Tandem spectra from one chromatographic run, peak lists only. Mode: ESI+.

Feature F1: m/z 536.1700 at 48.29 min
strong (>30%): 519.114 503.180
medium (5-30%): 281.041 519.746

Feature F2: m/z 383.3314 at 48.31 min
strong (>30%): 365.343 323.322
medium (5-30%): 366.326 327.235 325.286 113.053 328.225 295.337 271.221 324.340

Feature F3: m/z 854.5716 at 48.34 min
strong (>30%): 184.097
medium (5-30%): 769.598 837.664 767.597 836.638 794.865
weak (<5%): 544.523 793.940

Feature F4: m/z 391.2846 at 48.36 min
strong (>30%): 279.211 149.075
medium (5-30%): 261.136 167.016

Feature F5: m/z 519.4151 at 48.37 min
strong (>30%): 501.496
medium (5-30%): 502.488 459.451 483.526 511.058 461.477 221.210 280.846 462.420 223.142

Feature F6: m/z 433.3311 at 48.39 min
strong (>30%): 98.984
medium (5-30%): 149.023
weak (<5%): 109.101 210.949 95.086

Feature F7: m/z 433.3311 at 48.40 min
strong (>30%): 275.087 289.161 141.104 127.073 320.875 85.082
medium (5-30%): 415.375 322.914 416.314 307.173

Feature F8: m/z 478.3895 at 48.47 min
strong (>30%): 433.421 461.457 460.499
medium (5-30%): 419.294 418.428 420.304
weak (<5%): 469.545 443.370

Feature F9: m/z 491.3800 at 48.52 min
strong (>30%): 473.443 431.337 483.208
medium (5-30%): 474.470 455.467 403.285 433.281 406.021 482.405 435.399

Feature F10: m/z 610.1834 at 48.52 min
strong (>30%): 285.010 355.070 221.084 149.045 299.061 281.051
medium (5-30%): 400.984 239.095 344.976 418.995

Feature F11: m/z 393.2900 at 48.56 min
strong (>30%): 375.407 281.262 280.246 149.031 151.104 150.085 376.348 333.258
medium (5-30%): 261.327 168.121

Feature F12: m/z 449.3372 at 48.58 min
strong (>30%): 291.274 290.273 141.086 431.515 142.154 289.241 99.088
medium (5-30%): 308.320 309.287 307.347

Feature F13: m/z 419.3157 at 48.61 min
strong (>30%): 275.183 127.105
medium (5-30%): 293.222 85.116 149.106 402.449 261.197
weak (<5%): 289.285 113.147 359.386

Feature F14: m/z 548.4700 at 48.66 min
strong (>30%): 120.995
medium (5-30%): 102.985 193.017 483.431
weak (<5%): 512.552 492.761 443.856

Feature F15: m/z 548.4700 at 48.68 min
strong (>30%): 530.410 380.248 531.431 379.283 290.259 362.177 289.201 361.210
medium (5-30%): 539.830 211.078

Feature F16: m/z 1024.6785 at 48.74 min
strong (>30%): 1006.974 993.848
medium (5-30%): 964.726 752.641 842.527 520.741 939.799 811.714 816.316 858.718

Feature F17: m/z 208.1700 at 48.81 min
strong (>30%): 208.169
weak (<5%): 166.158

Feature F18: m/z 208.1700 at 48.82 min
strong (>30%): 191.209 166.176 167.075
medium (5-30%): 180.208 150.183 125.077 193.032 149.050 167.988
weak (<5%): 154.162

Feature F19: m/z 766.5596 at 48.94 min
strong (>30%): 749.675
medium (5-30%): 748.601 625.624 708.836 706.833 668.587
weak (<5%): 705.674 681.608 731.565 184.082

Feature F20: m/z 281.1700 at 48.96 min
strong (>30%): 207.087 206.115 263.203
medium (5-30%): 205.096 151.000 245.259 221.174 149.149 150.016
weak (<5%): 264.264

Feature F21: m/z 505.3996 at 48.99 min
strong (>30%): 487.464 497.237
medium (5-30%): 488.289 269.214 445.446 283.092 253.267 477.545 301.281 429.401

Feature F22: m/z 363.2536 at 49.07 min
strong (>30%): 247.140
medium (5-30%): 345.301 265.253 148.994 346.405 303.274 307.304 246.091
weak (<5%): 223.170

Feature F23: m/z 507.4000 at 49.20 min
strong (>30%): 462.493 489.554
medium (5-30%): 490.369 447.403 253.272 449.458 477.654 225.093 499.083
weak (<5%): 307.253

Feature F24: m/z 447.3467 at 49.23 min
strong (>30%): 289.105 141.136 307.180
medium (5-30%): 99.079 431.188 149.090

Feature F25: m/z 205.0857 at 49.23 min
strong (>30%): 109.003 147.844 135.115

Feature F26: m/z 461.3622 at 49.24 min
strong (>30%): 289.189 303.158 141.089 155.123
medium (5-30%): 99.105 307.265 85.111 321.215 149.109 443.433

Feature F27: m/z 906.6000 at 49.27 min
strong (>30%): 429.210 888.904 355.198 627.756 889.841 341.193
medium (5-30%): 628.768 430.284 871.838 784.262

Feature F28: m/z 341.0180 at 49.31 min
strong (>30%): 325.107 323.357 285.332
medium (5-30%): 326.107 267.320 95.102 123.149 137.112 81.036 283.276

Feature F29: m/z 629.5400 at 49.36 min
strong (>30%): 342.325 343.331 341.339
medium (5-30%): 270.188
weak (<5%): 269.196 611.693 271.324 204.138 612.659 344.422

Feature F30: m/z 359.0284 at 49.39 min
strong (>30%): 331.886 271.160 211.131 291.025 181.195 315.285 231.289 317.124 278.270 298.037

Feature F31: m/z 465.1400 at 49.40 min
strong (>30%): 362.025 344.016 361.026 432.085
medium (5-30%): 149.044 343.014 360.029 342.019 151.041 150.044

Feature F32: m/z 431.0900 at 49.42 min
strong (>30%): 361.026 343.016
medium (5-30%): 149.045 431.087 359.028 360.029 341.018 151.042 342.018 98.984

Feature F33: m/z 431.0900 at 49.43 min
strong (>30%): 343.057
medium (5-30%): 341.100 342.117

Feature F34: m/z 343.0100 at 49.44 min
strong (>30%): 326.984
medium (5-30%): 327.986 341.002
weak (<5%): 324.985

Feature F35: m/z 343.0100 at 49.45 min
strong (>30%): 327.216 325.345
medium (5-30%): 328.112 269.238 73.089 261.026 285.786 296.350 227.945
weak (<5%): 231.186

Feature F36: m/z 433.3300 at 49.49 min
strong (>30%): 363.024 345.013 361.026 98.984 343.016
medium (5-30%): 362.026 149.045 344.016 151.041 210.950

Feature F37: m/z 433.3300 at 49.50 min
strong (>30%): 345.077 343.104
medium (5-30%): 344.098 289.156 275.165 141.144 127.131 323.000 320.974 415.452

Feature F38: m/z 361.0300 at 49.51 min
strong (>30%): 343.360 263.325 344.250 303.349
medium (5-30%): 301.296 317.345 346.427 259.313 205.127 249.293

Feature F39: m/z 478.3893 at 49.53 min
strong (>30%): 433.404 461.414 460.383
medium (5-30%): 391.368 420.361 443.365 419.281
weak (<5%): 418.340 462.401 404.458

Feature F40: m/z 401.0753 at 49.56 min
strong (>30%): 383.395 365.402
medium (5-30%): 311.346 257.291 384.306 392.878 201.183 341.302 271.297 329.273

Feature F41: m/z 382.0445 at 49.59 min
strong (>30%): 324.970 138.141 225.087 193.031

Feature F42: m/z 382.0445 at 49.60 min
strong (>30%): 364.358 365.317
medium (5-30%): 252.292 284.349 324.296 194.214 338.783
weak (<5%): 311.356 195.249 296.329

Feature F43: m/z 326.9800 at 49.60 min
strong (>30%): 326.984
weak (<5%): 311.959 98.984

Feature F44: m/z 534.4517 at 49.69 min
strong (>30%): 516.470 517.445 447.332 474.409
medium (5-30%): 526.295 525.343 449.363 476.531 498.664 475.293

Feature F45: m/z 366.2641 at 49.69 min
strong (>30%): 348.218 321.300 95.086 349.348 284.294 97.101 331.336 109.101 101.060 123.117

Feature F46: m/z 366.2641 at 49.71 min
strong (>30%): 348.372
medium (5-30%): 306.381 309.280 308.314 330.249 324.388 212.180 292.191 125.038
weak (<5%): 231.280

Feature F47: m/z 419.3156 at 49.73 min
strong (>30%): 275.086 127.107
medium (5-30%): 293.167 148.989 401.295 85.097 402.297 261.150 289.199
weak (<5%): 359.293

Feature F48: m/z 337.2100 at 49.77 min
strong (>30%): 277.231 295.253
medium (5-30%): 301.322 320.384 263.155 193.239 123.091 302.294 279.267 296.116

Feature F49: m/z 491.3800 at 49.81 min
strong (>30%): 473.530 474.512
medium (5-30%): 483.144 433.465 431.419 456.473 430.770 446.286 435.490 403.257

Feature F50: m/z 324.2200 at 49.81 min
strong (>30%): 309.962
medium (5-30%): 294.940 306.170 306.241 175.888 304.668

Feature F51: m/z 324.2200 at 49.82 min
strong (>30%): 279.193 306.284
medium (5-30%): 307.317 264.201 282.178
weak (<5%): 289.349

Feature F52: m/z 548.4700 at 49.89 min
strong (>30%): 531.437 530.517 489.323
medium (5-30%): 490.492 512.907 475.539 461.563 488.429 493.408 387.317

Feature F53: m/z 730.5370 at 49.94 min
strong (>30%): 184.047
medium (5-30%): 712.701 713.676 184.882

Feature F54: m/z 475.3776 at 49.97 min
strong (>30%): 149.023
medium (5-30%): 167.993 363.170
weak (<5%): 109.101 95.086 385.926 309.238 111.079

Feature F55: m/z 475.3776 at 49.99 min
strong (>30%): 289.165 457.437 303.177 141.082 317.199 307.201 419.151 155.120 99.108 321.282

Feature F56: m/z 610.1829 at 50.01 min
strong (>30%): 355.070 285.010 221.084 149.045 299.062 281.051
medium (5-30%): 400.984 239.095 418.995 266.999

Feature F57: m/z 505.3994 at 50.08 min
strong (>30%): 487.687
medium (5-30%): 447.462 469.487 239.144 307.367 464.432 283.279 415.108 488.492 429.517

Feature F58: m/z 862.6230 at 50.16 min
strong (>30%): 844.736 520.621 677.669
medium (5-30%): 726.814 845.678 538.575 775.716 655.738 804.618
weak (<5%): 826.576

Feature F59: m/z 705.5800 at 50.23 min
strong (>30%): 184.073
medium (5-30%): 185.077 186.077

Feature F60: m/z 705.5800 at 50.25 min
strong (>30%): 184.081
medium (5-30%): 185.083 687.711 186.083
weak (<5%): 579.449 686.797

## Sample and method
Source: Mus musculus; MERS coronavirus
Acquired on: LTQ Orbitrap Velos
Study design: Lipidomics of lungs from hDPP4 transgenic mice infected with mouse-adapted icMERS-CoV at two doses, compared with mock-infected controls, sampled on days 2, 4 and 7. The study is part of a multi-omics compendium of host responses to viral infection.
Sample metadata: time: day 7; method: lipidomics LC-MS/MS positive mode, LTQ Orbitrap Velos, HSS T3; dose: 5x10^4 pfu; material: lung; strain: C57BL/6J-hDPP4; treatment: icMERS-CoV MA1 infection, 5x10^4 pfu
Study: Mouse lung lipidome response to an icMERS coronavirus MM001
